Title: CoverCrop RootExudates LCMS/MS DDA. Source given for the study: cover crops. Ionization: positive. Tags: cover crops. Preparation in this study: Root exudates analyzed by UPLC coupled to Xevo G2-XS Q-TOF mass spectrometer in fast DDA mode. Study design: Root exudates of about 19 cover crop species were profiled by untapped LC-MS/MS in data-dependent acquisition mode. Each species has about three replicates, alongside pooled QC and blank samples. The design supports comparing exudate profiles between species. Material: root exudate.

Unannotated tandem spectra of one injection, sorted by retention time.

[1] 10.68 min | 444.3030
intense, >20%: 94.074, 117.097, 138.061, 145.108, 160.007, 179.148, 183.092, 192.160, 205.092, 216.172, 233.125, 245.109, 255.166, 258.028, 262.970, 285.099, 322.220, 323.086, 323.198, 328.187, 330.179, 357.161, 363.242, 364.222, 385.173, 399.169, 403.205, 426.305, 427.296, 444.302 | moderate, 5-20%: 164.081, 188.144, 229.050, 243.058, 359.294, 363.046

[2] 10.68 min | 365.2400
intense, >20%: 347.260, 348.273 | moderate, 5-20%: 93.071, 123.081, 137.059, 219.108, 263.200, 329.272, 338.280, 347.284, 348.289 | faint, <5%: 107.091, 133.024, 179.141, 207.138, 235.078, 245.200, 263.213, 337.280, 338.295, 348.257

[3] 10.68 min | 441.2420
intense, >20%: 273.078 | moderate, 5-20%: 109.027, 123.041, 124.049, 137.055, 137.065, 210.085, 274.077 | faint, <5%: 110.035, 134.096, 138.063, 168.041, 182.062, 272.076, 274.085, 312.706, 423.239

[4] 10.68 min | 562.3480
intense, >20%: 562.356 | moderate, 5-20%: 285.121, 386.324, 406.163, 439.817, 466.336, 546.746 | faint, <5%: 125.119, 185.033, 244.089, 267.178, 282.180, 285.169, 340.220, 379.134, 383.179, 403.229, 417.258, 449.265, 456.728, 458.067, 459.312, 478.340, 503.378, 504.180, 517.076, 521.274, 521.352, 523.292, 525.830, 526.370, 545.297, 545.347, 553.853

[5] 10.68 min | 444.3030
intense, >20%: 95.090, 121.113, 122.063, 139.073, 162.977, 165.140, 181.091, 195.103, 210.091, 218.138, 219.140, 231.061, 233.082, 246.864, 264.104, 268.211, 277.215, 283.069, 287.144, 289.070, 303.160, 310.220, 316.228, 329.238, 332.198, 339.222, 343.211, 361.867, 362.298, 363.185, 385.183, 388.731, 404.240, 405.246, 427.299, 444.307

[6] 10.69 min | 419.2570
intense, >20%: 85.065, 109.064, 109.072, 125.103, 127.080, 135.092, 141.093, 141.102, 187.042, 201.171, 299.233, 327.233, 387.253, 387.265, 388.258 | moderate, 5-20%: 81.071, 81.075, 95.089, 95.095, 109.057, 110.072, 113.049, 139.072, 142.052, 143.121, 169.089, 187.093, 292.145, 307.186, 317.151, 327.246, 357.329, 359.255, 373.287, 378.277, 392.324

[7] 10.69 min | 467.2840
intense, >20%: 385.180 | moderate, 5-20%: 133.085, 138.094, 169.041, 306.132, 323.023, 336.220, 367.207, 385.205, 385.875, 386.187, 386.209, 449.273, 450.223 | faint, <5%: 129.057, 140.111, 165.090, 169.142, 203.040, 223.129, 224.933, 261.717, 288.188, 290.159, 293.151, 294.252, 295.148, 313.198, 314.735, 318.171, 357.185, 367.241, 379.271, 387.160, 427.208, 435.330

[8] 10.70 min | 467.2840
intense, >20%: 385.172, 385.189 | moderate, 5-20%: 117.091, 123.079, 166.134, 167.155, 205.002, 217.074, 231.204, 240.896, 247.134, 255.243, 268.184, 270.235, 347.221, 351.199, 361.100, 365.226, 385.151, 385.234, 386.174, 386.186, 386.198, 409.332, 426.295, 427.205, 432.240, 449.763, 450.307 | faint, <5%: 89.058, 123.117, 131.043, 335.911, 347.260, 415.160, 427.246

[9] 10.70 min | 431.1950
intense, >20%: 67.057, 84.056, 115.967, 122.975, 144.067, 158.098, 161.083, 175.122, 181.027, 185.128, 201.964, 205.171, 221.084, 245.205, 268.130, 275.240, 282.165, 292.180, 298.151, 327.232, 331.199, 333.165, 336.999, 343.263, 355.194, 371.223, 373.283, 386.313, 387.307, 391.004, 391.231, 391.259, 391.345, 413.213, 413.412, 414.254

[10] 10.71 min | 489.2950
intense, >20%: 95.093, 123.122, 139.123, 145.109, 155.109, 159.126, 195.091, 197.112, 197.125, 260.267, 265.174, 266.167, 268.205, 283.055, 302.168, 310.233, 315.185, 315.196, 333.224, 337.243, 341.236, 350.237, 361.237, 365.169, 366.169, 370.291, 379.216, 384.240, 406.502, 407.337, 416.333, 429.271, 433.227, 433.316, 448.240, 472.341

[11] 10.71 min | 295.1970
intense, >20%: 77.044, 83.055, 93.067, 93.074, 95.087, 99.081, 107.082, 108.096, 109.067, 111.112, 111.124, 117.073, 121.101, 122.099, 131.088, 133.061, 135.113, 147.109, 149.098, 151.148, 153.125, 165.132, 171.104, 172.114, 176.113, 186.114, 202.108, 212.144, 214.218, 236.239, 239.112, 253.162, 254.083, 254.102, 254.166, 255.240

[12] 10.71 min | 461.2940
intense, >20%: 83.084, 117.089, 123.116, 143.052, 158.098, 159.118, 191.106, 205.086, 220.137, 231.099, 249.114, 249.194, 258.121, 262.156, 264.221, 276.100, 277.694, 290.209, 322.277, 323.254, 339.232, 340.196, 363.262, 369.152, 373.208, 379.969, 401.269, 403.277, 403.297, 404.271, 405.263, 414.319, 421.204, 425.249, 428.258, 443.302

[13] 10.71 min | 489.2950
intense, >20%: 81.077, 100.114, 107.073, 120.084, 123.041, 123.077, 123.082, 124.084, 153.064, 155.075, 177.092, 194.157, 197.117, 205.132, 229.121, 250.162, 261.181, 263.102, 273.186, 279.174, 289.033, 313.152, 315.198, 316.129, 316.205, 321.247, 344.205, 383.246, 390.275, 403.215, 427.314, 431.282, 454.138, 472.351, 472.377, 476.292

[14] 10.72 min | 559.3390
intense, >20%: 60.068, 108.077, 123.087, 142.131, 148.085, 155.070, 234.196, 238.078, 287.120, 291.122, 291.176, 326.253, 332.190, 381.212, 385.236, 386.254, 387.238, 389.220, 391.014, 401.275, 403.238, 417.280, 420.204, 422.285, 433.813, 460.119, 465.318, 471.295, 478.191, 495.384, 501.295, 502.344, 505.348, 519.184, 541.354, 543.161

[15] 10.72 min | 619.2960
intense, >20%: 132.991, 173.130, 179.106, 202.117, 225.107, 235.163, 261.217, 271.791, 279.206, 297.926, 321.194, 336.235, 345.055, 405.126, 409.909, 423.654, 430.714, 489.799, 489.908, 491.893, 495.073, 496.340, 528.300, 536.299, 536.757, 560.339, 565.334, 571.294, 585.321, 591.166, 597.673, 598.038, 598.273, 600.395, 602.443, 603.812

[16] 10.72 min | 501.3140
intense, >20%: 319.140, 379.164 | moderate, 5-20%: 123.051, 126.068, 261.139, 298.096, 298.147, 320.140, 327.203, 379.334, 397.160, 397.178, 441.411, 443.329, 443.343, 485.160 | faint, <5%: 125.098, 209.117, 210.146, 260.211, 276.204, 309.132, 320.128, 361.217, 374.243, 379.220, 380.174, 389.313, 413.315, 419.333, 420.221, 444.338, 458.331, 460.347, 483.309, 498.760

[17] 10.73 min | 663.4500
intense, >20%: 663.459 | moderate, 5-20%: 600.371 | faint, <5%: 89.059, 97.105, 123.082, 131.051, 145.119, 268.199, 268.231, 280.194, 286.147, 305.168, 367.225, 391.151, 424.802, 447.114, 449.284, 456.304, 466.323, 470.262, 471.180, 477.818, 491.171, 522.290, 524.304, 527.330, 544.234, 561.298, 563.868, 584.120, 604.751, 613.318, 623.421, 645.331, 645.423, 646.435

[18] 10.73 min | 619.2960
intense, >20%: 113.099, 116.082, 123.077, 172.099, 221.092, 234.140, 244.146, 258.163, 258.186, 406.279, 410.237, 422.508, 449.178, 452.793, 467.331, 481.262, 481.341, 500.330, 515.301, 519.206, 521.289, 522.114, 528.668, 529.880, 537.173, 538.912, 559.349, 560.327, 561.392, 566.775, 578.207, 579.297, 589.107, 596.994, 611.566, 611.964

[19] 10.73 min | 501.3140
intense, >20%: 319.136, 379.164 | moderate, 5-20%: 145.103, 222.161, 266.713, 332.212, 375.302, 380.185, 397.182 | faint, <5%: 217.102, 221.791, 230.197, 247.111, 247.904, 271.151, 282.048, 293.164, 315.120, 330.220, 355.739, 365.259, 390.384, 439.332, 444.321, 447.341, 460.180, 483.352, 484.283

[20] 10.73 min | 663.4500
intense, >20%: 97.106, 123.085, 133.074, 136.060, 137.059, 153.057, 166.097, 208.136, 217.195, 226.095, 234.205, 235.100, 324.217, 335.217, 357.141, 375.348, 407.258, 411.335, 433.306, 471.881, 487.811, 492.340, 494.300, 495.251, 511.676, 516.708, 527.367, 534.355, 535.287, 547.391, 554.300, 562.354, 603.371, 603.433, 619.158

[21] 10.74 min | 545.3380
intense, >20%: 107.974, 121.097, 134.998, 172.115, 179.111, 189.046, 219.083, 268.141, 278.008, 278.130, 279.124, 293.168, 306.154, 317.208, 335.219, 341.199, 363.168, 368.264, 374.164, 374.223, 383.267, 400.106, 418.238, 419.156, 428.384, 446.300, 484.370, 487.352, 489.320, 500.294, 506.165, 509.332, 510.251, 513.294, 523.198, 535.829

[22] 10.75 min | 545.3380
intense, >20%: 100.114, 125.044, 134.099, 182.974, 184.150, 191.186, 193.086, 275.148, 278.196, 278.295, 279.134, 312.843, 317.222, 332.254, 335.081, 363.165, 364.325, 382.252, 385.170, 385.187, 390.270, 398.311, 408.222, 422.193, 432.251, 436.791, 444.275, 446.216, 466.926, 472.362, 483.382, 485.154, 487.359, 499.273, 528.294, 530.373

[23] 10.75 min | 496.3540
intense, >20%: 89.060, 103.044, 131.076, 138.098, 143.110, 175.100, 176.107, 177.114, 191.092, 191.098, 200.127, 220.133, 245.006, 256.240, 256.266, 263.203, 268.118, 270.244, 283.193, 295.144, 295.262, 297.153, 297.176, 313.327, 340.214, 378.326, 394.223, 415.304, 434.342, 442.325, 455.134, 457.283, 460.291, 488.783, 490.967, 496.349

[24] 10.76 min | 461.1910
intense, >20%: 110.045, 122.110, 123.078, 135.108, 137.101, 153.079, 155.105, 199.091, 218.087, 264.138, 277.204, 278.145, 288.233, 290.106, 306.213, 331.158, 335.151, 335.813, 345.381, 352.180, 353.263, 362.260, 374.276, 375.302, 378.143, 380.165, 380.663, 382.323, 415.194, 421.339, 426.257, 438.770, 443.319, 444.364, 444.377, 445.326

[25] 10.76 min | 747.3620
intense, >20%: 747.369 | moderate, 5-20%: 385.174, 385.194, 729.432 | faint, <5%: 205.162, 206.135, 217.128, 263.175, 324.225, 343.270, 386.197, 406.220, 442.397, 472.266, 494.268, 500.811, 509.131, 517.401, 562.357, 562.868, 579.699, 612.296, 620.352, 649.000, 663.431, 672.451, 696.279, 696.389, 697.702, 702.069, 704.476, 720.475, 726.901, 729.368, 730.510, 738.449

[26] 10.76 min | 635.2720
intense, >20%: 123.042, 123.081, 254.991, 347.194, 363.243, 368.233, 495.405, 536.272, 540.398, 596.350, 617.445, 618.186 | moderate, 5-20%: 117.056, 180.079, 198.160, 206.150, 253.187, 263.180, 276.159, 293.194, 310.216, 361.118, 426.326, 465.238, 488.104, 494.788, 495.082, 502.700, 524.317, 526.309, 537.281, 545.459, 573.441, 576.349, 576.381, 617.388

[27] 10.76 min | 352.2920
intense, >20%: 79.054, 81.072, 95.087, 105.071, 107.084, 109.102, 121.098, 175.161, 193.119, 352.294 | moderate, 5-20%: 57.071, 65.043, 77.039, 81.065, 83.086, 93.072, 96.090, 107.089, 111.076, 119.084, 119.092, 123.115, 123.124, 136.128, 149.136, 151.160, 161.140, 173.132, 177.165, 265.146, 279.176, 280.185, 293.180, 300.285, 312.240, 317.290

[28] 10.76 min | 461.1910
intense, >20%: 85.068, 95.093, 99.075, 125.066, 148.077, 161.131, 179.077, 183.117, 189.176, 205.214, 243.181, 244.188, 261.179, 263.172, 275.193, 276.148, 287.169, 320.254, 322.178, 325.183, 334.234, 338.225, 347.229, 379.208, 403.293, 414.356, 415.255, 419.231, 421.241, 434.285, 434.308, 443.221, 453.286 | moderate, 5-20%: 97.098, 167.111, 444.047

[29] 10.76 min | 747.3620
intense, >20%: 747.370 | moderate, 5-20%: 385.177, 385.194 | faint, <5%: 133.089, 135.071, 176.935, 205.139, 276.158, 367.029, 370.178, 377.281, 386.185, 387.166, 421.282, 443.707, 459.369, 493.255, 518.754, 548.331, 548.350, 562.363, 595.781, 614.855, 617.358, 642.398, 659.868, 666.176, 674.851, 688.416, 690.533, 704.358, 713.415, 720.431, 726.225, 728.913, 730.550

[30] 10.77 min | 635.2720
intense, >20%: 109.103, 125.128, 147.124, 192.171, 213.131, 239.102, 247.172, 267.153, 280.202, 304.231, 319.250, 333.189, 335.227, 336.276, 346.217, 352.258, 353.171, 356.237, 371.281, 378.235, 385.178, 462.225, 476.238, 486.334, 491.363, 534.320, 544.299, 550.009, 550.290, 601.314, 601.345, 607.373, 618.463

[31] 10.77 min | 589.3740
intense, >20%: 95.052, 105.067, 187.099, 191.179, 198.097, 210.044, 237.090, 276.995, 279.097, 311.256, 315.237, 337.136, 358.170, 376.236, 386.215, 391.271, 408.725, 411.228, 428.250, 432.331, 460.818, 462.288, 469.217, 475.323, 498.606, 507.303, 508.264, 508.375, 515.333, 527.361, 531.713, 532.249, 549.253, 550.276, 571.359, 572.431

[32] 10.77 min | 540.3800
intense, >20%: 95.084, 103.048, 123.116, 129.100, 131.074, 153.100, 173.122, 173.129, 174.120, 174.144, 191.089, 208.126, 253.126, 261.115, 263.206, 342.167, 368.200, 368.222, 371.164, 376.771, 381.232, 401.153, 415.231, 427.301, 433.204, 443.134, 456.159, 458.861, 479.259, 479.314, 496.263, 496.386, 499.348, 522.161, 522.373, 535.036

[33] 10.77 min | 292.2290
intense, >20%: 91.054, 105.069, 106.062, 109.106, 119.091, 131.092, 152.063, 152.074, 153.071, 153.081, 154.070, 175.015, 176.110, 177.112, 181.137, 197.137, 201.042, 209.103, 212.242, 215.073, 219.161, 222.182, 233.033, 233.046, 234.188, 235.129, 236.153, 249.157, 250.170, 251.049, 262.159, 263.148, 277.094, 277.185 | moderate, 5-20%: 123.080, 259.324

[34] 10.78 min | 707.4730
intense, >20%: 74.096, 121.103, 140.105, 185.081, 211.138, 250.145, 293.216, 310.242, 325.217, 329.217, 353.191, 357.211, 378.182, 404.221, 435.229, 454.332, 467.307, 507.207, 519.291, 536.391, 576.382, 605.384, 615.408, 627.311, 644.462, 646.270, 646.750, 647.455, 649.421, 660.343, 667.350, 671.459, 672.344, 673.412, 685.408, 690.378

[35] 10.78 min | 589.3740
intense, >20%: 111.049, 121.107, 137.095, 177.131, 191.107, 213.146, 231.141, 260.208, 274.133, 291.064, 303.188, 335.213, 345.241, 348.187, 378.198, 397.739, 402.158, 405.270, 406.267, 419.238, 419.789, 442.837, 455.266, 463.281, 465.336, 494.437, 498.107, 507.116, 507.133, 510.460, 537.354, 553.386, 571.385, 572.286, 573.425, 576.814

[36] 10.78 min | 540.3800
intense, >20%: 83.084, 89.058, 103.042, 105.046, 133.087, 135.116, 167.146, 217.144, 225.102, 225.170, 231.196, 245.076, 248.164, 256.176, 268.835, 285.157, 314.225, 315.183, 339.160, 366.258, 379.153, 384.295, 387.242, 389.091, 401.150, 429.726, 440.265, 458.201, 499.255, 500.294, 505.329, 506.932, 540.383 | moderate, 5-20%: 123.044, 145.122, 181.143

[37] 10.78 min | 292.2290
intense, >20%: 105.074, 145.102, 236.154, 251.046, 264.092 | moderate, 5-20%: 95.040, 95.093, 107.085, 109.062, 109.108, 117.060, 135.089, 145.051, 149.102, 152.058, 152.065, 152.073, 153.070, 159.080, 160.112, 163.156, 175.014, 175.031, 187.123, 201.054, 215.024, 222.133, 223.137, 233.029, 235.157, 249.145, 250.037, 252.062, 262.133, 263.169, 264.102

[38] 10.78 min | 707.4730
intense, >20%: 123.088, 125.006, 175.135, 185.074, 276.237, 300.225, 303.154, 358.222, 385.158, 405.110, 406.272, 419.149, 421.264, 427.274, 451.427, 464.354, 468.192, 471.349, 506.131, 524.360, 528.488, 535.235, 553.182, 556.416, 587.403, 588.428, 608.895, 613.863, 623.387, 627.396, 635.342, 646.300, 647.394, 650.472, 667.433

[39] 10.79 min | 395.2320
intense, >20%: 239.146, 265.120, 265.136 | moderate, 5-20%: 111.028, 125.019, 137.099, 138.126, 142.097, 191.099, 197.094, 209.129, 225.134, 229.194, 238.132, 239.164, 241.147, 243.113, 244.145, 265.142, 266.113, 266.125, 266.136, 276.169, 285.688, 294.255, 301.138, 355.154, 355.183, 355.287, 379.228 | faint, <5%: 108.107, 122.100, 240.128, 324.166, 355.252, 380.135

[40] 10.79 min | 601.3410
intense, >20%: 123.084, 130.867, 133.064, 218.165, 225.107, 241.111, 313.226, 324.335, 348.259, 372.246, 385.176, 385.891, 386.194, 392.210, 415.246, 418.310, 422.293, 438.769, 445.181, 445.278, 448.149, 448.787, 455.740, 474.277, 484.344, 490.431, 519.161, 519.307, 520.310, 520.964, 545.904, 550.605, 566.362, 583.372, 584.353, 584.389
